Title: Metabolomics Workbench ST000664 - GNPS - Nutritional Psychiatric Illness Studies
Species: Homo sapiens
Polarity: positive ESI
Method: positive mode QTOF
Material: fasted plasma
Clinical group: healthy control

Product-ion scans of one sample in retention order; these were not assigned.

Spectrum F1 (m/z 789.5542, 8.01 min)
789.560 6
771.669 3
195.036 37
186.078 7
185.077 22
184.074 100

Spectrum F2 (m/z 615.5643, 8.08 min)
615.560 38
598.536 9
580.525 100
579.528 5
578.518 6
342.297 11
341.294 17
340.294 17
339.291 6
316.281 8
315.280 18
314.276 15
313.273 6

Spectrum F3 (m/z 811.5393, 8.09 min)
811.534 43
809.651 21
793.670 87
787.670 14
752.588 90
631.621 32
630.619 6
628.598 32
617.507 100
613.612 10
263.257 7
262.253 10
217.018 38
184.074 69

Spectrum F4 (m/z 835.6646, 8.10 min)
835.660 100
776.588 23
652.596 12

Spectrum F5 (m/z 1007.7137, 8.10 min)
1007.706 21
813.678 100
184.073 12

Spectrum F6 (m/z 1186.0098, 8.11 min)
1186.010 35
617.509 100
591.494 36

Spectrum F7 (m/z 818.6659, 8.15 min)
813.683 24
801.682 22
776.587 6
764.594 6
760.579 100
652.600 3
640.601 3
186.078 3
185.077 8
184.074 47

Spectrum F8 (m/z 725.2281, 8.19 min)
725.229 100
666.487 6
665.000 9
643.570 2
643.523 20
628.495 2
621.043 15
603.045 2
603.024 7
542.493 4
445.018 3
427.007 7
195.035 13
59.062 16

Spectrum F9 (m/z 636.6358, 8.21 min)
636.632 100
619.534 10
619.505 6
618.621 22
601.522 31
601.504 12
577.534 8
554.459 32
339.288 10
337.280 15
313.292 4
271.293 5
250.252 5
59.062 11

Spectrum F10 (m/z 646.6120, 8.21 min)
646.608 23
628.597 100
610.588 7
280.266 3
264.269 12
262.252 26

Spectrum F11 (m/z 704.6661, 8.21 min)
704.658 100
687.488 1
646.575 2
628.616 3
628.596 4
369.356 1
311.292 2
185.080 2
185.072 2
184.072 14
59.063 11

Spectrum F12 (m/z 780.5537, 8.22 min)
780.545 100
745.624 4
721.472 13
639.574 2
618.602 2
600.598 4
597.482 10
575.506 1
575.490 2
389.305 2
361.268 3
264.267 6
250.254 2
184.073 2

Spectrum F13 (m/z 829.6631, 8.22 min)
823.664 41
811.678 100
776.588 7
764.587 13
649.628 35
648.632 5
640.595 11
633.625 6
631.621 26
619.617 5
265.272 6
264.270 10
185.075 6
184.074 29

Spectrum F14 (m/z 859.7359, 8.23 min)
859.725 19
801.680 100
184.073 17

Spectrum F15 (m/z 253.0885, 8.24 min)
253.090 9
195.037 100
134.980 6
116.969 76
59.063 42

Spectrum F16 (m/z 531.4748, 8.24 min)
531.471 10
475.412 100
419.350 86
295.135 7
237.082 8
219.173 10
195.036 7
167.070 25
163.112 11
149.059 55
121.064 6
107.051 25

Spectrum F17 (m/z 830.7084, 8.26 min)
830.702 100
825.665 4
824.665 7
823.658 10
812.683 66
787.561 4
772.619 5
668.651 48
650.640 38
649.631 4
632.625 17
620.621 3
264.266 4
184.073 9

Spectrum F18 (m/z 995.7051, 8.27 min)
995.709 22
801.680 100
184.074 11

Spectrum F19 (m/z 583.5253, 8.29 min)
565.568 4
565.516 92
565.089 11
389.066 63
371.090 5
371.056 79
341.296 3
328.995 17
299.257 5
217.009 7
196.041 3
195.035 100
134.984 6
116.967 11

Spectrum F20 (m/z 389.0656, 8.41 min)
389.067 5
371.055 21
195.037 100
134.980 3
116.969 25

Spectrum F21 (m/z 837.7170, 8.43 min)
778.604 100
654.612 47

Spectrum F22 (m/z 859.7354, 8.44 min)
859.723 36
801.682 100
799.510 7
799.482 7
794.530 3
619.526 6
184.074 20

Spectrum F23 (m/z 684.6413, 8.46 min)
684.640 100
667.551 1
666.643 20
648.633 12
630.608 1
467.384 1
429.099 2
411.325 2
355.067 1
341.021 1
316.283 4
300.299 1
280.264 2
88.077 11

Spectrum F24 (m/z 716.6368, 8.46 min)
716.634 23
699.610 5
681.599 100
607.562 6
415.340 11
341.304 19

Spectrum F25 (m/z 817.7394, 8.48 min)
815.080 3
799.696 9
186.078 12
185.077 33
184.074 100

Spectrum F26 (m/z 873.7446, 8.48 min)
873.747 14
815.696 100
184.074 20

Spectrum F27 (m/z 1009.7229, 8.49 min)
1009.726 16
815.698 100
184.074 14

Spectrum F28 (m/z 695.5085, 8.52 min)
695.512 100
635.490 29
593.501 1
580.538 24
579.461 1
397.263 2
379.251 2
369.233 1
341.237 2
323.228 13
313.203 2
295.194 8

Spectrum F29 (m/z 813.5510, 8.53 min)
813.550 33
795.685 38
633.637 12
619.526 94
615.632 4
264.269 4
217.019 64
184.074 100

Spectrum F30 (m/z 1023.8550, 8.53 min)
1023.861 57
829.720 7
829.686 18
828.681 5
726.099 14
725.596 100
725.086 4
619.533 3
184.076 5

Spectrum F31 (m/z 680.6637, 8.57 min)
680.665 100
663.453 11
662.650 1
622.607 1
607.396 3
604.600 4
575.496 1
551.333 3
495.267 2
407.313 1
383.317 1
381.296 1
264.267 1
59.063 14

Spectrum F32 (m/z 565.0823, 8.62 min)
565.084 9
371.054 100
353.042 3
329.007 12
310.996 4
195.036 24

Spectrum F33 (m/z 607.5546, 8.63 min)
607.553 100
589.607 33
413.260 2
341.361 7
340.357 3
285.300 2
284.294 2
267.287 13
266.283 16

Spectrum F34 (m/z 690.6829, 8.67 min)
690.683 100
673.590 1
393.330 4
369.352 3
369.336 1
337.267 1
59.063 14

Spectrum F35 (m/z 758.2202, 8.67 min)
758.219 100
503.111 11
475.008 1
429.091 10
415.037 5
359.030 1
355.070 5
341.020 7
299.059 2
295.099 1
281.052 13
221.086 2
184.074 22
147.063 1

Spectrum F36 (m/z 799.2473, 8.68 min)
799.246 53
605.074 37
587.065 4
411.046 100
393.041 6
217.019 53
184.074 5
59.063 6

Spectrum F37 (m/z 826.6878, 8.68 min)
816.692 4
815.694 100
808.698 64
778.606 30
768.577 10
766.546 7
664.675 8
654.615 11
646.651 29
628.652 8
382.401 4
264.269 10
195.036 8
184.074 50

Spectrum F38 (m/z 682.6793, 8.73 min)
682.678 100
680.499 1
665.457 5
647.575 1
637.623 2
624.634 2
619.622 7
606.622 2
553.319 1
552.332 1
383.332 1
265.271 2
264.265 1
59.062 19

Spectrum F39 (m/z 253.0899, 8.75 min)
253.090 12
195.036 100
134.979 6
116.968 67
59.063 45

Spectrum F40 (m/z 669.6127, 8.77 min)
669.606 100
667.495 2
651.647 43
633.629 4
624.622 2
370.329 2
368.370 2
318.299 1
300.289 2
282.279 2
264.269 4
250.256 2
59.063 32

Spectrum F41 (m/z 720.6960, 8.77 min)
720.690 100
718.278 2
644.608 3
630.533 4
619.539 2
579.550 11
579.531 25
431.297 2
423.368 2
369.343 2
184.082 6
184.069 2
59.062 10

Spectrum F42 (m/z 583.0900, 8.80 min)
565.081 15
389.065 43
371.053 83
329.008 6
195.036 100
116.968 7

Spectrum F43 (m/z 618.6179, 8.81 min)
618.615 100
616.646 1
600.606 8
588.605 2
583.543 1
370.356 1
354.368 1
282.277 4
268.261 1
264.268 25
252.267 2
250.254 11
238.249 1
59.064 1

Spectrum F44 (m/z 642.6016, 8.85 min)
642.598 11
625.573 8
607.561 100
341.303 86
285.279 4
267.268 5

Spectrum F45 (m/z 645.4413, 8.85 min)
645.441 6
628.583 5
610.573 100
609.568 11
608.566 6
344.313 17
343.311 36
342.308 31
341.304 13

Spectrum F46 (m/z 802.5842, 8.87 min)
802.583 17
785.559 11
483.384 14
427.251 100
359.315 75
341.305 58
267.267 10
185.075 5
184.073 39

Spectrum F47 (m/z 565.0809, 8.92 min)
565.083 9
371.054 100
329.008 12
310.997 5
195.036 22

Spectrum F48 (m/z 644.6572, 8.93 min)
627.581 5
609.569 100
608.568 8
607.567 8
343.312 17
342.309 24
341.305 13

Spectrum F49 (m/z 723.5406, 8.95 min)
723.542 100
706.499 4
681.526 2
663.522 41
397.265 2
379.252 3
341.238 6
323.227 24

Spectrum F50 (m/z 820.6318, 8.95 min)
196.040 15
195.037 100
116.969 5

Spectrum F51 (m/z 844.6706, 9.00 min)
844.678 100
786.599 5
632.631 3
195.036 62
184.073 11
116.968 3

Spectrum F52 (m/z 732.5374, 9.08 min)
732.534 68
715.584 4
670.542 8
647.554 100

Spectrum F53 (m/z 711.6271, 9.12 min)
711.621 100
709.449 4
653.667 10
635.652 8
60.066 4
59.063 60

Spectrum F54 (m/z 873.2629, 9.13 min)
873.262 100
837.639 1
815.698 1
811.483 1
761.498 1
647.582 1
575.491 3
195.032 1
185.072 1
184.073 5
59.063 6

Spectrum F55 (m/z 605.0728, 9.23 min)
605.075 10
411.048 91
217.019 100

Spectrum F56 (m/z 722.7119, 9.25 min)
722.708 100
705.491 16
704.661 2
687.644 2
687.616 4
664.658 3
663.532 2
646.645 6
607.552 4
579.350 4
423.386 3
369.352 6
339.295 3
59.063 14

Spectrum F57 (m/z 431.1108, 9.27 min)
431.112 8
237.083 100
195.036 64
116.969 16

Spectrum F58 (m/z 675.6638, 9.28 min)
675.658 12
658.636 7
642.670 5
642.480 7
642.285 11
642.067 6
641.691 6
640.624 100
638.575 5
360.351 41

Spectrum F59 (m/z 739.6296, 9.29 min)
722.585 8
704.584 3
681.611 17
680.621 100
59.062 4

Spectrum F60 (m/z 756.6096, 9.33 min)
756.602 100
714.589 2
696.585 27
397.296 2
360.347 1
355.252 4
337.241 16
184.074 2
100.110 1

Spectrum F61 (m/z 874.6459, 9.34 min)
874.647 100
680.619 95
217.018 45

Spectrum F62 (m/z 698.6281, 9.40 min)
698.625 58
681.598 13
663.610 4
607.560 5
397.329 3
341.304 100

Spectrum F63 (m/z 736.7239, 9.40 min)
736.726 100
719.586 23
701.580 24
683.558 5
660.648 5
577.539 7
577.516 22
463.378 14
437.361 14
431.282 12
305.245 6
194.996 5
179.000 14
59.063 11

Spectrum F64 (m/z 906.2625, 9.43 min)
906.251 100
889.216 1
591.497 1
589.471 1
503.113 2
429.088 17
415.039 1
400.980 1
355.070 12
341.017 5
295.102 1
281.048 3
221.086 4
184.075 1

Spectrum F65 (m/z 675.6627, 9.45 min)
675.662 9
640.626 100
360.352 16

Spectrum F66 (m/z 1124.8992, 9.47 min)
1124.901 100
930.787 12
837.708 1
705.528 37
681.606 1
543.370 4
423.274 5
405.262 3
369.242 1
361.276 1
359.256 1
349.273 2
265.254 2
263.239 1

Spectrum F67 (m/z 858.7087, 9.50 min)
858.718 100
841.716 4
841.675 7
793.547 4
763.508 4
627.540 2
601.519 7
599.502 21
575.505 12
549.482 10
547.471 37
195.036 3
184.075 3
59.063 3

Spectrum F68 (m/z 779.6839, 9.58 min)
779.673 100
762.630 11
744.623 38
732.594 5
719.582 3
492.336 6
491.354 3
474.329 9
473.324 3
461.294 3
237.047 2
222.046 4
221.048 5
59.062 6

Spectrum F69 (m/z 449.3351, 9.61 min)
255.139 5
217.016 10
197.035 5
195.037 9
59.086 3
59.063 100

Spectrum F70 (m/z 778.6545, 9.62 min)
778.655 91
761.622 18
760.737 11
743.614 100
731.579 7
725.608 5
719.594 4
663.628 12
491.340 9
473.327 17
461.306 7
237.043 5
221.047 17
209.012 3

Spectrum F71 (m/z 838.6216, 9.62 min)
838.628 100
791.546 22
779.610 49
778.571 8
773.528 20
761.529 11
761.498 28
655.622 19
599.496 7
577.526 6
565.481 14
551.491 7
537.449 7
517.420 8

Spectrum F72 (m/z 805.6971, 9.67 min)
805.698 100
787.779 2
787.759 1
746.475 2
743.461 1
723.635 4
720.597 2
703.602 2
662.605 1
622.493 1
599.499 3
549.391 1
184.076 3
59.062 8

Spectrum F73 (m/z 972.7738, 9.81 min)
972.771 100
955.691 2
937.689 9
912.610 2
907.644 7
865.559 7
847.534 4
793.555 3
625.466 48
602.518 2
597.436 40
303.186 2
285.174 6
259.124 2

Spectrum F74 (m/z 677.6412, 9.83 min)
677.640 100
660.651 70
642.647 3
579.528 4
340.347 7
339.343 12
338.339 8

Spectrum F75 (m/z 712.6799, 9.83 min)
712.678 12
677.641 100
411.382 10
341.304 8

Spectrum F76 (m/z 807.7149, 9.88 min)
807.712 100
772.665 1
748.557 3
748.486 2
744.457 2
624.591 1
624.537 1
605.539 2
575.498 2
547.477 1
524.531 1
509.440 1
184.074 4
59.062 11

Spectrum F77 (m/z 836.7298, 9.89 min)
836.728 83
819.707 6
605.547 5
577.518 100
563.473 5
551.501 8
549.484 7

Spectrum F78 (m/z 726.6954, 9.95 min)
726.692 12
691.656 100
425.397 11
341.304 9

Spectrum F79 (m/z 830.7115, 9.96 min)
830.712 100
823.674 4
813.713 3
812.779 16
601.517 5
575.505 6
573.491 8
559.473 5
548.540 3
535.475 4
533.456 6
531.449 3
509.458 2
184.074 3

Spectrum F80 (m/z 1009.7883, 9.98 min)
1009.777 100
951.728 3
949.720 10
949.690 2
949.637 3
927.709 5
924.712 10
905.657 2
851.740 4
851.700 3
850.683 4
815.701 9
815.667 2
815.626 2

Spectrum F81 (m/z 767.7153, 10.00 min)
767.707 100
732.699 6
580.550 4
578.525 6
552.499 9
549.471 4
524.477 5
522.463 5
496.431 7
494.418 4
493.425 9
467.409 9
197.079 5
59.063 10

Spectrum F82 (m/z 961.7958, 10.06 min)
961.791 100
958.739 1
944.806 1
903.722 1
901.726 1
876.712 16
59.063 8

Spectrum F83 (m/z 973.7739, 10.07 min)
938.703 50
891.714 16
891.688 100
888.714 11
878.613 16
877.724 11
875.695 46
866.577 43
651.522 51
627.548 18
627.516 32
196.038 10
111.093 43
59.062 10

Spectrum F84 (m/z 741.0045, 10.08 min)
741.005 14
705.673 100
576.847 4
439.414 12
341.306 11

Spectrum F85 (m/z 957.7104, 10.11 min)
957.708 37
875.706 100

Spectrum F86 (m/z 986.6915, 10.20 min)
986.700 70
942.717 4
928.741 10
927.695 17
904.740 4
904.712 3
901.718 100
852.707 4

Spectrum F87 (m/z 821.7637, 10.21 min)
804.715 8
604.539 15
578.521 32
577.517 13
576.506 89
575.502 36
550.491 51
549.486 28
548.475 100
547.472 51
524.476 73
523.471 44
522.460 57
521.456 34

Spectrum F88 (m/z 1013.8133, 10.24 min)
1013.818 20
954.713 25
953.708 100
928.747 18
877.714 3
851.711 3
599.500 5
575.505 7

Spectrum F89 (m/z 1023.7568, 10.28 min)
1023.754 97
903.743 8
877.736 6
195.037 100
116.968 5

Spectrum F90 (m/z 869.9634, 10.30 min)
852.826 39
834.763 12
811.608 35
575.506 18
572.630 11
572.577 100
570.553 13
563.507 15
561.479 13
549.483 12
537.488 15
535.470 15
250.251 11
184.072 8

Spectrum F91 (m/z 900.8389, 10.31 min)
897.892 6
883.762 87
865.750 12
627.526 9
626.519 7
605.540 31
604.537 28
603.524 96
602.521 88
601.511 100
600.506 81
599.502 29
577.507 7
576.506 7
